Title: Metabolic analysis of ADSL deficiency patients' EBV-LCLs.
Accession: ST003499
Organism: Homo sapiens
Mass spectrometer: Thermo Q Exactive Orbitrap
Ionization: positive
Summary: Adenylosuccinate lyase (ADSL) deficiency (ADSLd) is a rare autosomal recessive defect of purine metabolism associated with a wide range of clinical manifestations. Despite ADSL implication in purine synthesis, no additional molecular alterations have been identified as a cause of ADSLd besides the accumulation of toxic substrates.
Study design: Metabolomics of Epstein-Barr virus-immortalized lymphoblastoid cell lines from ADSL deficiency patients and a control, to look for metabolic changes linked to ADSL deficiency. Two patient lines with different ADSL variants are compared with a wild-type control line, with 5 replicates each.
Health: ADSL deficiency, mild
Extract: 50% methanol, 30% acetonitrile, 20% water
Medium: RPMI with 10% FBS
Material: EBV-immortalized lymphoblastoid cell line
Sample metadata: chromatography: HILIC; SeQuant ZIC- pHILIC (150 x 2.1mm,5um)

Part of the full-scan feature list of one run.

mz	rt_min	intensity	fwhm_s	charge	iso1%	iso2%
232.118	2.58	3.5e5	6	-	-	-
438.298	2.58	3.2e5	5	-	-	-
187.144	2.58	2.8e5	5	-	-	-
342.202	2.58	2.8e5	9	-	-	-
96.044	2.58	2.7e5	5	-	-	-
215.103	2.58	2.6e5	5	-	-	-
356.218	2.58	2.6e5	5	-	-	-
154.086	2.58	2.6e5	6	-	-	-
216.123	2.58	2.6e5	10	-	-	-
252.159	2.58	2.5e5	6	-	-	-
224.126	2.58	2.4e5	6	-	-	-
212.128	2.58	2.3e5	10	-	-	-
169.097	2.58	2.2e5	9	-	-	-
200.128	2.58	2.2e5	10	-	-	-
248.164	2.58	2.1e5	5	-	-	-
242.139	2.58	2.1e5	6	-	-	-
434.339	2.58	2.0e5	5	-	-	-
135.102	2.58	1.9e5	217	-	-	-
112.076	2.58	1.8e5	14	-	-	-
149.071	2.58	1.8e5	9	-	-	-
159.113	2.58	1.8e5	9	-	-	-
183.113	2.58	1.8e5	4	-	-	-
601.334	2.58	1.8e5	4	-	-	-
98.071	2.58	1.8e5	11	-	-	-
318.155	2.58	1.5e5	14	-	-	-
268.154	2.58	1.4e5	15	-	-	-
240.123	2.58	1.2e5	10	-	-	-
166.111	2.58	1.2e5	15	-	-	-
214.144	2.58	1.2e5	14	-	-	-
209.102	2.60	8.0e5	5	-	-	-
161.092	2.60	7.2e5	5	-	-	-
161.071	2.60	7.2e5	7	-	-	-
164.092	2.60	6.6e5	5	-	-	-
203.139	2.60	6.6e5	18	-	-	-
86.060	2.60	6.4e5	54	-	-	-
144.066	2.60	6.3e5	5	-	-	-
192.069	2.60	5.9e5	5	-	-	-
215.139	2.60	5.8e5	5	-	-	-
260.186	2.60	5.1e5	5	-	-	-
217.155	2.60	5.0e5	5	-	-	-
97.040	2.60	4.7e5	59	-	-	-
158.081	2.60	4.2e5	10	-	-	-
148.043	2.60	4.0e5	4	-	-	-
291.191	2.60	3.7e5	4	-	-	-
153.091	2.60	3.7e5	6	-	-	-
204.113	2.60	3.7e5	4	-	-	-
140.071	2.60	3.6e5	5	-	-	-
218.102	2.60	3.5e5	13	-	-	-
138.066	2.60	3.2e5	250	-	-	-
142.086	2.60	3.2e5	15	-	-	-
147.076	2.60	3.0e5	4	-	-	-
460.239	2.60	3.0e5	4	-	-	-
152.107	2.60	3.0e5	6	-	-	-
138.055	2.60	2.6e5	10	-	-	-
225.124	2.60	2.6e5	7	-	-	-
213.123	2.60	2.4e5	9	-	-	-
246.134	2.60	2.3e5	11	-	-	-
226.144	2.60	2.1e5	9	-	-	-
199.108	2.60	2.0e5	20	-	-	-
259.129	2.60	2.0e5	6	-	-	-
155.082	2.60	1.9e5	10	-	-	-
288.144	2.60	1.8e5	9	-	-	-
107.060	2.60	1.7e5	9	-	-	-
110.071	2.60	1.7e5	14	-	-	-
80.049	2.60	1.6e5	73	-	-	-
231.084	2.60	1.6e5	5	-	-	-
146.027	2.60	1.5e5	5	-	-	-
211.108	2.60	1.4e5	9	-	-	-
89.071	2.60	1.3e5	65	-	-	-
197.129	2.60	1.3e5	20	-	-	-
214.107	2.60	1.2e5	15	-	-	-
243.134	2.60	9.5e4	14	-	-	-
140.082	2.62	2.8e5	10	-	-	-
203.103	2.62	2.6e5	8	-	-	-
340.357	2.62	2.0e5	6	-	-	-
244.118	2.62	1.9e5	13	-	-	-
162.112	2.62	1.8e5	11	-	-	-
185.092	2.62	1.6e5	102	-	-	-
126.066	2.65	4.4e5	5	-	-	-
196.094	2.65	4.2e5	9	-	-	-
128.107	2.65	4.0e5	9	-	-	-
124.076	2.65	3.6e5	9	-	-	-
231.134	2.65	1.1e5	15	-	-	-
198.124	2.65	1.0e5	14	-	-	-
106.086	2.67	6.0e5	8	-	-	-
116.071	2.67	4.5e5	14	-	-	-
147.984	2.67	1.6e5	88	-	-	-
206.118	2.67	1.5e5	6	-	-	-
74.060	2.67	9.8e4	13	-	-	-
342.373	2.67	9.3e4	14	-	-	-
110.096	2.67	8.7e4	6	-	-	-
174.076	2.67	8.4e4	9	-	-	-
176.092	2.69	3.1e5	18	-	-	-
134.060	2.69	2.0e5	8	-	-	-
261.160	2.69	8.7e4	11	-	-	-
529.357	2.69	8.2e4	11	-	-	-
267.159	2.71	7.5e4	10	-	-	-
430.389	2.73	2.9e5	20	1	26	-
180.045	2.75	1.6e5	103	-	-	-
208.119	2.75	7.2e4	10	-	-	-
